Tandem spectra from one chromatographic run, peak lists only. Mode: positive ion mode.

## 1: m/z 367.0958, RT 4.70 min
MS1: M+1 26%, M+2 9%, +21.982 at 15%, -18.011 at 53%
156.0024/100.00
220.0323/67.82
337.0764/24.74
124.0092/10.78
112.0133/8.62
147.9879/8.62
292.0593/8.62
174.0124/6.47
265.9739/6.47
98.9791/4.31
176.1565/4.31
192.0348/4.31
202.0277/4.31
204.0442/4.31
238.0544/4.31
273.1242/4.31
275.0670/4.31
293.0954/4.31
305.1016/4.31
82.9836/2.16
142.0262/2.16
142.1753/2.16

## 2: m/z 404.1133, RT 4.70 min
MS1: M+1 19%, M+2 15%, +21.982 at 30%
213.0589/100.00
112.0118/46.80
196.0303/46.80
225.1124/46.80
283.9884/46.80
287.1327/46.80
220.0385/35.11
239.0920/35.11
253.9718/35.11
131.0955/23.40
154.0235/23.40
156.0042/23.40
195.0516/23.40
209.9706/23.40
222.0465/23.40
257.0607/23.40
330.0871/23.40
337.0790/23.40
71.0667/11.70
72.0785/11.70
118.0877/11.70
124.0171/11.70

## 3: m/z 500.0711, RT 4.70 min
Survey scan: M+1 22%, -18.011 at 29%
371.0204/100.00
341.0123/71.19
311.0067/53.37
289.0792/35.60
353.0126/35.60
440.1205/35.60
500.0719/35.60
133.8631/17.80
156.9975/17.80
203.9740/17.80
213.1123/17.80
229.1174/17.80
239.0768/17.80
257.0540/17.80
267.0086/17.80
268.1742/17.80
283.9978/17.80
287.1208/17.80
295.0668/17.80
326.0601/17.80
328.9926/17.80
336.9216/17.80

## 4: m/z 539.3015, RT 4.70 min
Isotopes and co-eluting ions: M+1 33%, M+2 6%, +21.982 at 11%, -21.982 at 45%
539.3049/100.00
440.2296/9.05
311.0042/1.77
333.0863/1.77
358.1059/1.77
371.0150/1.77
394.2278/1.77
395.0374/1.77
422.2240/1.77
477.1597/1.77
500.3579/1.77
68.9466/0.88
110.9834/0.88
158.0435/0.88
184.0777/0.88
211.0697/0.88
249.1682/0.88
281.0569/0.88
282.0591/0.88
312.0832/0.88
325.1522/0.88
329.0079/0.88

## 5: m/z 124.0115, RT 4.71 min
42.0360/100.00
83.0002/32.30
111.0100/13.71
54.9916/5.48
78.0471/5.48
40.9749/2.74
41.9177/2.74
55.9136/2.74
79.0386/2.74
80.0476/2.74
81.0465/2.74
96.0633/2.74
101.0239/2.74
43.0369/2.35
47.0589/2.35
48.9095/2.35
51.0273/2.35
54.0442/2.35
59.0448/2.35
60.0610/2.35
67.0542/2.35
70.9553/2.35

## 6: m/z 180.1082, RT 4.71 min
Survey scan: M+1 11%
108.0829/100.00
180.1122/35.57
93.0595/25.00
45.0354/18.12
73.0301/13.83
56.9652/11.02
134.0989/8.57
121.0906/5.14
55.0198/3.43
165.0883/3.43

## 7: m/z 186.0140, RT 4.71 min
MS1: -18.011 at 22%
85.0005/100.00
108.0800/75.00
103.0111/50.00
113.0090/50.00
180.1122/50.00
56.9694/25.00
58.0640/25.00
71.9520/25.00
72.0617/25.00
82.9874/25.00
83.9993/25.00
93.0636/25.00
103.9762/25.00
115.0032/25.00
131.0391/25.00
140.0799/25.00
40.9785/21.42
97.0036/21.42
134.1657/21.42
134.9939/21.42
136.0573/21.42
138.0514/21.42

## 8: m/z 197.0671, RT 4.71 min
56.9662/100.00
114.9505/27.64
70.9636/18.42
126.0237/18.42
142.9588/18.42
67.9826/9.21
70.0408/9.21
72.9389/9.21
81.8926/9.21
83.9774/9.21
84.0831/9.21
95.0631/9.21
98.9651/9.21
101.0662/9.21
106.0673/9.21
108.0186/9.21
110.0275/9.21
111.9864/9.21
131.9593/9.21
137.0855/9.21
151.1331/9.21
152.9300/9.21

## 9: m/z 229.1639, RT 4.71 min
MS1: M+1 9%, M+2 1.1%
70.0667/100.00
142.0897/71.44
229.1620/57.86
60.0817/15.99
58.0651/10.80
124.0796/10.57
114.0572/9.93
111.0796/5.98
59.0740/4.60
110.0732/4.09
116.0727/3.92
96.0839/3.67
68.0521/3.34
170.0878/2.98

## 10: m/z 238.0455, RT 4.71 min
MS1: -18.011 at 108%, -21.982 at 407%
56.9662/100.00
70.0667/76.37
229.1662/53.66
156.0374/52.29
126.0252/33.06
142.0931/30.05
110.0304/19.08
72.9629/15.26
83.9800/15.26
108.0172/11.44
124.0781/11.44
138.0266/11.44
174.0457/11.44
60.0817/7.63
84.9630/7.63
87.0443/7.63
94.0000/7.63
96.9981/7.63
111.0737/7.63
114.0587/7.63
40.0082/3.81
40.9731/3.81

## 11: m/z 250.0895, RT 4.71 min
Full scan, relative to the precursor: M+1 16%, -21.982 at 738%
56.9662/100.00
59.0491/100.00
72.0844/100.00
126.0237/100.00
133.8631/100.00
140.0034/100.00
156.0374/100.00
186.1196/100.00
194.1223/100.00
43.0037/50.00
76.1052/50.00
86.1002/50.00
87.1020/50.00
101.0564/50.00
109.0787/50.00
121.9877/50.00
130.0901/50.00
131.0504/50.00
132.0611/50.00
136.0721/50.00
144.0009/50.00
153.8786/50.00

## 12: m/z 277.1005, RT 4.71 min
98.9777/100.00
277.1008/97.85
85.0329/39.99
86.0324/30.00
69.0715/20.00
84.0844/20.00
122.0637/20.00
140.0101/20.00
154.0705/20.00
157.0503/20.00
70.0655/10.00
73.0638/10.00
82.0644/10.00
87.1020/10.00
98.0695/10.00
113.0658/10.00
116.9875/10.00
137.9953/10.00
145.0467/10.00
161.9989/10.00
169.0190/10.00
175.0334/10.00

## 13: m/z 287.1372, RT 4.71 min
124.0092/100.00
110.0761/96.09
156.0357/59.57
214.1001/59.57
70.0679/44.68
142.0194/44.68
56.9694/29.79
72.9593/29.79
82.9849/29.79
83.9787/29.79
112.0058/29.79
126.0205/29.79
153.0326/29.79
163.9689/29.79
170.0548/29.79
195.1045/29.79
239.1028/29.79
71.0749/14.89
72.0856/14.89
86.0989/14.89
93.0405/14.89
98.9874/14.89

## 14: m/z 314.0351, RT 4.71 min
156.0392/100.00
214.9585/27.39
273.1217/15.99
56.9662/8.90
126.0237/8.90
72.9629/6.67
174.0531/6.67
256.1038/6.67
291.1305/6.67
314.0375/6.67
70.0632/4.45
84.9578/4.45
98.9762/4.45
110.0378/4.45
131.0729/4.45
139.0124/4.45
161.1200/4.45
196.9541/4.45
255.1174/4.45
270.9776/4.45
57.0724/2.22
58.0630/2.22

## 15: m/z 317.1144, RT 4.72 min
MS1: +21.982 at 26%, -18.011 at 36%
156.0374/100.00
98.9762/46.92
170.0548/46.92
147.0797/35.21
200.0886/35.21
214.9626/35.21
216.0623/35.21
273.1148/35.21
56.9673/23.46
72.0820/23.46
112.0073/23.46
124.0154/23.46
139.0124/23.46
154.0775/23.46
174.0494/23.46
239.1354/23.46
245.1096/23.46
256.9817/23.46
111.0811/11.73
118.0907/11.73
119.0885/11.73
125.0395/11.73

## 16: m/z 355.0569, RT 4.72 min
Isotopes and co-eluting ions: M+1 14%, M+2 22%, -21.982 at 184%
214.9647/100.00
314.0350/59.67
177.9797/23.86
198.9631/23.86
207.9998/23.86
332.0457/23.86
74.9315/11.93
80.0124/11.93
81.9816/11.93
98.9749/11.93
111.9775/11.93
133.9948/11.93
156.0023/11.93
182.0753/11.93
186.8009/11.93
196.9442/11.93
198.0819/11.93
208.9982/11.93
216.0685/11.93
233.7739/11.93
237.1769/11.93
238.0023/11.93

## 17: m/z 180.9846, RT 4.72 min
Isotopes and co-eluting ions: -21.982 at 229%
98.9790/100.00
54.9875/6.83
71.9556/3.78

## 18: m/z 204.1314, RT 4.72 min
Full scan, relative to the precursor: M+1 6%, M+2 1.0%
85.0316/100.00
60.0817/4.63

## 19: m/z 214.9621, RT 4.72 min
85.0303/100.00
154.9369/7.78
60.0839/5.80
98.9777/5.80
72.0820/4.64
112.9239/4.64
144.1037/4.64
172.9535/3.48
56.9662/2.32
58.0662/2.32
70.0691/2.32
71.9568/2.32
84.0856/2.32
116.0743/2.32
196.9541/2.32

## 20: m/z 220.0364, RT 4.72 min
157.0802/100.00
84.0418/75.00
87.0378/75.00
98.9777/75.00
142.0948/75.00
41.0388/50.00
81.9995/50.00
85.0329/50.00
86.1002/50.00
131.0520/50.00
173.0755/50.00
206.0263/50.00
56.9652/25.00
58.9800/25.00
67.0542/25.00
70.0314/25.00
72.0438/25.00
87.8960/25.00
90.0568/25.00
96.0853/25.00
99.9841/25.00
102.9769/25.00

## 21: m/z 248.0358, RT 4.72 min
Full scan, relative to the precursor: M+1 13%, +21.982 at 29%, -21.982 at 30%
56.9641/100.00
82.0007/100.00
98.9818/100.00
142.0043/100.00
245.1514/100.00
93.9987/66.65
100.0769/66.65
103.9289/66.65
58.0672/33.33
60.0773/33.33
70.0773/33.33
82.9964/33.33
86.9617/33.33
100.9405/33.33
102.9583/33.33
110.0010/33.33
111.0011/33.33
114.0587/33.33
118.9505/33.33
120.0875/33.33
136.0623/33.33
146.9093/33.33

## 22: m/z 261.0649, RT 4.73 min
98.9790/100.00
206.0202/48.56
56.9652/36.43
102.9712/36.43
147.9879/36.43
84.0006/24.28
99.9799/24.28
101.0111/24.28
132.9686/24.28
147.0252/24.28
174.0271/24.28
176.0389/24.28
192.0406/24.28
202.0276/24.28
219.9988/24.28
44.0505/12.14
59.0599/12.14
60.9596/12.14
79.9834/12.14
82.0033/12.14
82.9977/12.14
110.0761/12.14

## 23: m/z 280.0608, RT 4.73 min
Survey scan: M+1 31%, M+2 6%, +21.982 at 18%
149.0275/100.00
98.9777/77.00
206.0182/69.19
220.0342/66.16
147.9913/49.54
176.0407/45.87
150.0293/35.67
56.9673/32.01
147.0167/32.01
202.0236/32.01
174.0308/25.61
192.0445/25.61
57.0724/19.20
81.9969/19.20
100.0431/19.20
133.0059/19.20
157.0397/19.20
72.0808/12.81
72.9629/12.81
118.0952/12.81
121.0318/12.81
144.9993/12.81

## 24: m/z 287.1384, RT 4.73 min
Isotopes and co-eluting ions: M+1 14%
156.0374/100.00
110.0732/53.56
56.9652/42.85
214.1001/42.85
163.9689/32.15
170.0529/32.15
70.0691/21.42
72.0820/21.42
98.9818/21.42
124.0092/21.42
153.0273/21.42
206.0243/21.42
56.0514/10.71
72.9629/10.71
82.0224/10.71
83.9774/10.71
93.9946/10.71
100.0375/10.71
102.9754/10.71
108.0142/10.71
118.0311/10.71
136.0819/10.71

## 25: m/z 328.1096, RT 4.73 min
150.0603/100.00
156.0392/79.69
287.1349/43.24
170.0548/33.40
152.0779/23.46
214.9626/23.46
56.9673/9.39
69.0727/9.39
93.9960/9.39
98.9860/9.39
134.0631/9.39
139.0108/9.39
149.0738/9.39
153.0308/9.39
174.0901/9.39
188.0611/9.39
196.9620/9.39
198.9670/9.39
270.1130/9.39
305.1505/9.39
128.0814/4.69
132.0756/4.69

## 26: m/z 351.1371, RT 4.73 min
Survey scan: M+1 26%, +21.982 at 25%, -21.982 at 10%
220.0363/100.00
238.0478/34.50
147.9879/25.88
133.0027/17.25
150.0586/17.25
156.0410/17.25
170.0511/17.25
172.0103/17.25
176.0445/17.25
202.0196/17.25
287.1492/17.25
306.1284/17.25
56.9641/8.62
58.0715/8.62
143.9975/8.62
147.0099/8.62
174.0234/8.62
178.0003/8.62
187.0276/8.62
191.0098/8.62
204.0341/8.62
206.0223/8.62

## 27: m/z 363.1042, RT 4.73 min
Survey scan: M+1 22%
363.1043/100.00
345.0936/25.15
56.0703/12.57
118.0815/12.57
123.9951/12.57
156.0006/12.57
170.0566/12.57
185.0513/12.57
188.0130/12.57
204.0461/12.57
213.9028/12.57
216.0292/12.57
220.0217/12.57
238.0044/12.57
247.0762/12.57
249.2613/12.57
260.0231/12.57
261.0166/12.57
273.0869/12.57
285.1214/12.57
303.0233/12.57
303.1359/12.57

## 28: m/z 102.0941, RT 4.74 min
58.0672/100.00
59.0739/16.46
41.0433/8.23
42.0369/8.23
43.0212/8.23
84.0843/8.23
44.0496/4.11
44.9807/4.11
72.0438/4.11
46.9934/3.52
53.9296/3.52
55.0635/3.52
56.0524/3.52
57.9217/3.52
61.0331/3.52
62.0253/3.52
66.8908/3.52
67.0622/3.52
67.9571/3.52
70.9565/3.52
80.0677/3.52
86.1211/3.52

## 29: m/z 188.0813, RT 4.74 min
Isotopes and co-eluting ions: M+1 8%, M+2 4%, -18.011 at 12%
170.0657/100.00
139.0489/90.14
152.0588/62.06
140.0549/38.84
107.0742/38.62
99.0280/34.20
72.0832/19.03
146.0622/19.03
100.0796/14.27
106.0717/14.27
118.0677/14.27
138.0415/14.27
65.0395/9.52
87.0259/9.52
53.0416/4.76
54.9874/4.76
56.9684/4.76
58.0726/4.76
58.9962/4.76
69.0727/4.76
70.9944/4.76
81.9791/4.76

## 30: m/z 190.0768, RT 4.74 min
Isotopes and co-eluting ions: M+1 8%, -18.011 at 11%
43.0194/100.00
109.0713/100.00
118.0723/100.00
140.0633/100.00
141.0463/100.00
154.0513/100.00
58.9584/50.00
72.0796/50.00
84.0444/50.00
86.1002/50.00
91.0598/50.00
95.0891/50.00
98.1001/50.00
99.0154/50.00
100.0810/50.00
101.0139/50.00
107.0742/50.00
126.0978/50.00
129.0518/50.00
139.0588/50.00
142.0512/50.00
144.1020/50.00

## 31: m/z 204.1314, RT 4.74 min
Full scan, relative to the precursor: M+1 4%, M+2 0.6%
85.0316/100.00
60.0828/5.47

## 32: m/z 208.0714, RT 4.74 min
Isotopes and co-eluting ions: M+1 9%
85.0303/100.00
60.0828/4.94

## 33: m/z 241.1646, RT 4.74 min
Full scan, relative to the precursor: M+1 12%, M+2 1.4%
241.1629/100.00
98.9776/31.18
58.0662/18.07
84.0830/12.38
196.1069/6.65
128.1084/5.98
70.0655/3.40
98.1001/1.92
144.1071/1.49
213.1634/1.13
126.0930/1.05
168.1049/1.02
114.0587/0.75
140.0067/0.63
100.1148/0.63

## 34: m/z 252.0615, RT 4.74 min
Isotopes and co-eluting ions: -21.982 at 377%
241.1607/100.00
98.9776/22.96
196.1010/10.71
58.0683/7.68
56.9694/5.76
124.0514/5.76
170.0547/5.76
55.9809/3.84
70.0679/3.84
83.9813/3.84
84.0856/3.84
98.0653/3.84
100.1190/3.84
108.0157/3.84
128.1116/3.84
140.0400/3.84
168.1049/3.84
188.0611/3.84

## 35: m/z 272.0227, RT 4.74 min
70.0655/100.00
98.9790/100.00
86.1002/66.65
99.9827/66.65
109.9936/66.65
154.9386/66.65
188.2346/66.65
227.0372/66.65
43.0544/33.33
45.0335/33.33
47.9345/33.33
56.9684/33.33
72.0808/33.33
75.0228/33.33
82.9784/33.33
103.0211/33.33
108.0025/33.33
108.9965/33.33
110.1056/33.33
112.9253/33.33
125.0034/33.33
140.0416/33.33

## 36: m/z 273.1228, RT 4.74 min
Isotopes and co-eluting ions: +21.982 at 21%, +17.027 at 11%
156.0339/100.00
56.9662/39.53
126.0299/29.64
98.9776/19.76
111.0174/19.76
128.0432/19.76
139.0074/19.76
154.9334/19.76
72.9593/9.88
84.0766/9.88
84.9668/9.88
108.0259/9.88
119.0885/9.88
138.0282/9.88
165.0432/9.88
171.9937/9.88
175.0798/9.88
225.1017/9.88
226.7811/9.88
244.2522/9.88
254.9468/9.88
174.1661/8.47

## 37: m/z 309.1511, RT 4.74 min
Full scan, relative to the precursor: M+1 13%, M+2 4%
170.0694/100.00
122.0746/47.92
188.0823/39.62
140.0549/4.44
81.0465/3.84

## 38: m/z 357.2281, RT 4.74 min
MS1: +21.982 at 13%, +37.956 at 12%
170.0712/100.00
188.0804/56.20
122.0746/49.34
272.0242/6.64
70.0690/4.98
140.0583/4.98
169.1378/4.98
81.0477/3.32
152.0605/3.32

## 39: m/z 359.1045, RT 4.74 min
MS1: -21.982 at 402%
240.1165/100.00
99.9827/66.65
230.0222/66.65
256.9704/66.65
257.9716/66.65
70.0679/33.32
108.0814/33.32
170.0565/33.32
171.1083/33.32
213.9767/33.32
218.9536/33.32
222.0882/33.32
223.0862/33.32
240.9905/33.32
243.3065/33.32
253.1101/33.32
266.9189/33.32
268.0980/33.32
272.0265/33.32
275.9789/33.32
284.0474/33.32
298.0871/33.32

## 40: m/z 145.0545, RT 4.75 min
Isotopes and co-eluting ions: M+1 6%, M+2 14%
62.9339/100.00
85.0860/100.00
57.0257/50.00
69.9091/50.00
91.0410/50.00
42.0424/42.85
48.9301/42.85
50.0095/42.85
50.9180/42.85
52.9700/42.85
55.0073/42.85
56.0503/42.85
56.8994/42.85
57.9784/42.85
63.9110/42.85
77.9255/42.85
80.1029/42.85
80.9579/42.85
86.0337/42.85
91.9201/42.85
93.9946/42.85
100.8855/42.85

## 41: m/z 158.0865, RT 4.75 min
70.0667/100.00
98.9748/75.00
46.0282/50.00
53.0160/50.00
56.0514/50.00
98.0626/50.00
41.0370/25.00
55.0218/25.00
56.9662/25.00
57.0724/25.00
57.9377/25.00
71.9532/25.00
72.0844/25.00
84.0818/25.00
86.0467/25.00
87.0876/25.00
63.9312/21.42
64.9296/21.42
65.0837/21.42
65.9277/21.42
67.0518/21.42
106.9928/21.42

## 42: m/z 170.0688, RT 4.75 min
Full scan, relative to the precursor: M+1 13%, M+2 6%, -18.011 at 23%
139.0505/100.00
170.0676/66.55
138.0382/43.12
152.0605/43.12
135.0674/34.50
65.0383/25.88
86.0194/25.88
58.9951/17.25
92.0522/17.25
93.0609/17.25
97.0146/17.25
99.0280/17.25
140.0549/17.25
55.0573/8.62
56.9429/8.62
70.9944/8.62
94.0723/8.62
95.0686/8.62
96.0729/8.62
106.0746/8.62
107.0625/8.62
121.9364/8.62

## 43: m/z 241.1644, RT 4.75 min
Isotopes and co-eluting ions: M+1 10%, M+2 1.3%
241.1651/100.00
98.9776/20.45
58.0662/16.54
84.0830/9.23
196.1030/6.71
128.1116/4.74
70.0679/2.73
98.0973/1.89
144.1037/1.84
168.1067/1.33
72.0808/0.99
81.0351/0.63
152.1107/0.61
213.1675/0.58

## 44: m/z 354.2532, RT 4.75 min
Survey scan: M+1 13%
241.1629/100.00
98.9790/43.04
84.0830/9.53
196.1010/7.62
58.0672/5.72
128.1163/5.72
213.1655/5.72
70.0679/3.81
98.0653/3.81
126.0583/3.81
157.0256/3.81
168.1067/3.81
272.0103/3.81

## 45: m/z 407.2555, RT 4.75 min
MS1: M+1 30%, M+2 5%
204.1304/100.00
85.0303/10.26
145.0534/7.02
60.0838/2.74

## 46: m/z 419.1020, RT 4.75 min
204.1284/100.00
378.0344/13.82
145.0534/8.29
272.0196/8.29
85.0303/5.53
144.1054/5.53
230.0179/5.53
302.0357/5.53
359.1170/5.53
52.0321/2.76
60.0751/2.76
65.0429/2.76
71.0832/2.76
141.1080/2.76
149.0343/2.76
150.0620/2.76
214.9399/2.76
220.0217/2.76
238.0369/2.76
240.0642/2.76
243.0194/2.76
258.0710/2.76

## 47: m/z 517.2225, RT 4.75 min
517.2247/100.00
280.0656/35.60
457.0951/35.60
44.9901/17.80
109.9715/17.80
154.0827/17.80
186.1867/17.80
197.1395/17.80
224.8024/17.80
252.3147/17.80
265.7377/17.80
336.1556/17.80
342.1263/17.80
345.7387/17.80
354.1778/17.80
361.1359/17.80
386.9091/17.80
412.1798/17.80
415.9575/17.80
436.9152/17.80
447.7865/17.80
460.4484/17.80

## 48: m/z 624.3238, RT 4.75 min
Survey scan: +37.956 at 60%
519.2786/100.00
221.0924/50.00
228.1418/50.00
260.1250/50.00
378.1956/50.00
406.1985/50.00
417.6733/50.00
464.9830/50.00
491.2981/50.00
595.0892/50.00
621.7697/50.00
208.7666/25.00
209.0510/25.00
219.2615/25.00
226.0874/25.00
228.0357/25.00
235.9707/25.00
237.9068/25.00
240.1970/25.00
243.0500/25.00
250.1918/25.00
258.1545/25.00

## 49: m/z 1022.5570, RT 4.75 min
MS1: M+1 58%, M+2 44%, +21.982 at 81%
1022.5649/100.00
90.9177/19.36
240.9643/19.36
271.7693/19.36
275.3419/19.36
338.1064/19.36
523.3056/19.36
797.1748/19.36
962.2240/19.36
192.9453/9.68
194.1438/9.68
196.7648/9.68
207.8802/9.68
208.9027/9.68
209.8422/9.68
212.2145/9.68
221.2052/9.68
340.7837/9.68
433.3065/9.68
435.9258/9.68
436.5276/9.68
437.0063/9.68

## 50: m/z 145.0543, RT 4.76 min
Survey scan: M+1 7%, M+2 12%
62.9295/100.00
85.0290/47.29
56.0514/18.92
58.0662/18.92
44.0076/9.46
48.9409/9.46
53.9399/9.46
55.0802/9.46
59.0534/9.46
66.0864/9.46
68.9478/9.46
70.0655/9.46
79.9143/9.46
81.0364/9.46
84.0805/9.46
86.0650/9.46
91.9121/9.46
93.0717/9.46
102.9469/9.46
108.8880/9.46
113.0015/9.46
118.1426/9.46

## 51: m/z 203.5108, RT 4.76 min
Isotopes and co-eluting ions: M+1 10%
85.0316/100.00
60.0828/4.14

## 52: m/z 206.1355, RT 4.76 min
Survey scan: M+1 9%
85.0303/100.00
87.0351/60.89
86.0337/34.86
60.0817/9.64
57.0352/3.05
146.1098/2.66
43.0194/2.54
83.0002/2.28

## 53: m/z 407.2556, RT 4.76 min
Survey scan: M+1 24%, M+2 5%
204.1304/100.00
85.0303/7.96
145.0534/4.44
60.0817/2.48

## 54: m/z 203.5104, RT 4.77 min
85.0316/100.00
60.0839/3.77

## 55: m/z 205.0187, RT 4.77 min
85.0303/100.00
86.0337/71.68
60.0817/5.58
61.0848/2.17
57.0352/2.14
43.0194/2.02

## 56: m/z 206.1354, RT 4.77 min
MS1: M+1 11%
85.0303/100.00
87.0351/64.45
86.0350/57.91
60.0828/14.27
61.0848/4.13
57.0341/3.84
84.0818/3.67
43.0185/3.23
146.1132/2.96
145.1093/2.04

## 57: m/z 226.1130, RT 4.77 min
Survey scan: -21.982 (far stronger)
85.0290/100.00
87.0364/36.52
86.0350/29.22
84.0843/14.61
102.9712/14.61
120.0613/14.61
199.2050/14.61
79.0523/7.31
92.8617/7.31
102.0165/7.31
109.9449/7.31
111.0026/7.31
112.0132/7.31
124.0201/7.31
125.0238/7.31
144.1206/7.31
145.0483/6.26
146.1183/6.26
150.0328/6.26
150.1516/6.26
151.0605/6.26
152.0345/6.26

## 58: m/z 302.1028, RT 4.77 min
98.9762/100.00
183.0018/29.76
220.0342/21.66
147.9879/12.35
174.0271/7.74
176.0426/7.74
201.0121/7.74
145.0009/5.81
147.0184/5.81
172.0085/5.81
172.9461/5.81
202.0196/5.81
206.0242/5.81
56.9641/3.87
58.0651/3.87
68.0742/3.87
100.1106/3.87
130.9346/3.87
133.0010/3.87
154.9387/3.87
160.9898/3.87
192.0386/3.87

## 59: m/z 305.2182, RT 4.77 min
150.0569/100.00
110.0732/64.31
112.0891/63.04
226.1065/55.08
85.0303/52.88
270.1015/52.78
204.1284/48.73
214.1063/33.86
243.1333/32.50
156.0831/27.42
232.1201/26.61
199.0939/25.34
124.0796/22.23
244.1117/21.89
145.0551/20.28
95.0590/19.47
200.0866/12.90
60.0828/12.10
152.0761/12.10
188.0091/12.10
261.1392/12.10
83.0617/9.68

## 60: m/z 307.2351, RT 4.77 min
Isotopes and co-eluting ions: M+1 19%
104.1095/100.00
60.0828/2.12

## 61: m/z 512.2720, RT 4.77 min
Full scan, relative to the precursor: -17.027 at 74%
204.1304/100.00
188.0823/13.93
145.0500/3.90
104.1080/3.74
122.0746/3.41
85.0303/2.48

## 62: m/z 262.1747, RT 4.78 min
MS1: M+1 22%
85.0304/100.00
59.0502/6.30
60.0828/5.69
145.0553/4.63
144.1073/3.45
262.1738/3.17

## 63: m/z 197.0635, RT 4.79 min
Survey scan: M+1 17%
56.9674/100.00
142.9573/30.08
70.9578/27.34
72.9389/21.88
95.0632/21.88
68.0522/16.41
96.9483/16.41
109.0406/16.41
81.0023/10.94
82.0033/10.94
83.9762/10.94
96.0730/10.94
108.0187/10.94
110.0335/10.94
111.9940/10.94
114.9521/10.94
126.0301/10.94
151.0935/10.94
156.0411/10.94
63.9673/5.47
67.0577/5.47
93.9906/5.47

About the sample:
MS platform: ABI Sciex 6600 TripleTOF
Study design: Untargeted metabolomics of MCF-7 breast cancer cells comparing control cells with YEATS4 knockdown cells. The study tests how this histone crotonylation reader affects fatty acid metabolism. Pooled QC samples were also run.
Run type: pooled QC
This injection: material: Breast cancer cells; chromatography: Reversed phase; ACQUITY UPLC BEH Amide (100 x 2.1mm,1.7um); treatment: quality control; sample source: MCF-7 cell
Project: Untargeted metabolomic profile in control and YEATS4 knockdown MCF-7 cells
